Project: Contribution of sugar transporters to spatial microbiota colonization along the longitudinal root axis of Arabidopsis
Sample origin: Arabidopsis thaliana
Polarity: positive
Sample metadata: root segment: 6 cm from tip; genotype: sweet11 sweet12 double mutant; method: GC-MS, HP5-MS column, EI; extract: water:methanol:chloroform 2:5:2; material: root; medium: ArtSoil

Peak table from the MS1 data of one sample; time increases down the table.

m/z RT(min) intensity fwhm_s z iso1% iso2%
160.9 5.97 1.9e3 1 - - -
247.0 5.98 1.4e4 1 1 28 -
263.0 5.98 8.8e3 1 1 28 -
205.0 5.98 5.7e3 1 - - -
117.0 5.98 5.6e3 2 - - -
203.0 5.98 3.9e3 1 - - -
162.9 5.98 3.4e3 1 - - -
96.0 5.98 3.3e3 3 - - -
85.0 5.98 2.6e3 2 - - -
124.0 5.98 2.3e3 2 - - -
175.9 5.98 1.7e3 2 - - -
146.1 5.99 3.2e3 12 - - -
154.0 5.99 5.4e3 1 1 20 -
87.0 6.00 3.4e3 3 - - -
171.1 6.00 4.1e3 2 1 16 -
115.0 6.00 4.0e3 2 - - -
97.0 6.00 3.7e3 2 - - -
71.0 6.00 3.1e3 2 - - -
113.1 6.00 3.9e3 2 - - -
174.0 6.09 1.1e4 1 1 15 -
115.0 6.09 2.9e3 2 - - -
89.0 6.09 2.3e3 2 - - -
228.0 6.10 5.5e3 1 1 17 7
76.1 6.10 5.3e3 2 - - -
97.0 6.11 5.7e3 1 - - -
128.1 6.11 5.0e3 2 - - -
95.0 6.11 2.0e3 2 - - -
166.0 6.14 5.6e3 2 1 18 -
85.1 6.15 2.3e3 3 - - -
71.0 6.15 3.2e3 5 - - -
174.1 6.16 8.9e3 1 - - -
203.0 6.17 3.4e3 1 - - -
175.0 6.17 2.8e3 2 - - -
124.0 6.17 2.2e3 1 - - -
175.9 6.17 1.9e3 2 - - -
140.9 6.17 1.8e3 2 - - -
193.0 6.17 1.2e4 1 1 19 11
189.0 6.17 1.2e4 1 1 22 -
133.0 6.17 1.1e4 2 - - -
247.0 6.17 1.0e4 1 - - -
263.0 6.17 8.0e3 1 1 27 -
177.0 6.17 7.6e3 1 - - -
265.0 6.17 5.8e3 2 - - -
140.0 6.17 5.1e3 2 - - -
205.0 6.17 4.2e3 1 - - -
119.0 6.17 4.0e3 2 - - -
249.0 6.17 3.3e3 1 1 23 22
96.1 6.17 3.2e3 2 - - -
211.0 6.17 3.2e3 1 1 14 -
248.0 6.17 3.1e3 1 - - -
162.9 6.17 3.0e3 1 - - -
87.0 6.17 2.9e3 2 - - -
266.0 6.17 2.3e3 1 - - -
164.9 6.17 2.1e3 1 - - -
178.9 6.17 2.1e3 1 - - -
177.9 6.17 1.8e3 1 - - -
221.0 6.17 1.6e3 2 1 18 25
140.1 6.18 5.2e3 2 - - -
145.0 6.18 3.4e3 2 - - -
136.0 6.18 3.6e3 2 - - -
187.0 6.18 3.4e3 1 1 15 -
104.0 6.18 2.8e3 2 - - -
256.1 6.19 1.9e3 2 1 27 -
100.0 6.22 4.6e3 2 - - -
89.0 6.22 2.2e3 2 - - -
88.0 6.22 1.1e4 1 - - -
115.0 6.22 3.5e3 2 - - -
61.0 6.22 3.1e3 2 - - -
101.0 6.22 5.0e3 1 - - -
129.0 6.22 4.6e3 2 - - -
102.0 6.22 4.6e3 1 - - -
87.0 6.22 3.0e3 2 - - -
203.0 6.22 2.2e3 1 - - -
175.0 6.22 2.2e3 1 - - -
146.1 6.25 2.6e3 3 - - -
285.1 6.27 2.5e3 1 1 26 -
174.0 6.28 7.3e3 2 - - -
186.0 6.28 4.6e3 1 1 11 -
170.0 6.28 2.8e3 1 - - -
244.0 6.28 2.1e3 2 - - -
120.0 6.28 2.1e3 2 - - -
221.0 6.29 5.5e3 2 1 18 15
197.0 6.30 2.6e3 1 - - -
251.0 6.30 2.4e3 1 - - -
117.0 6.32 1.2e4 2 - - -
129.0 6.32 3.6e3 2 - - -
115.9 6.32 1.8e3 2 - - -
132.0 6.32 5.9e3 2 - - -
146.1 6.32 2.5e3 3 - - -
145.0 6.32 2.2e3 2 - - -
105.0 6.35 2.8e3 2 - - -
66.0 6.37 1.4e4 2 - - -
103.0 6.37 5.8e3 2 - - -
81.0 6.37 3.6e3 1 - - -
66.9 6.37 3.4e3 1 - - -
179.0 6.37 2.2e3 1 - - -
150.0 6.37 1.9e3 2 - - -
95.0 6.37 1.7e3 2 - - -
133.0 6.37 1.3e4 1 - - -
161.0 6.37 8.0e3 1 - - -
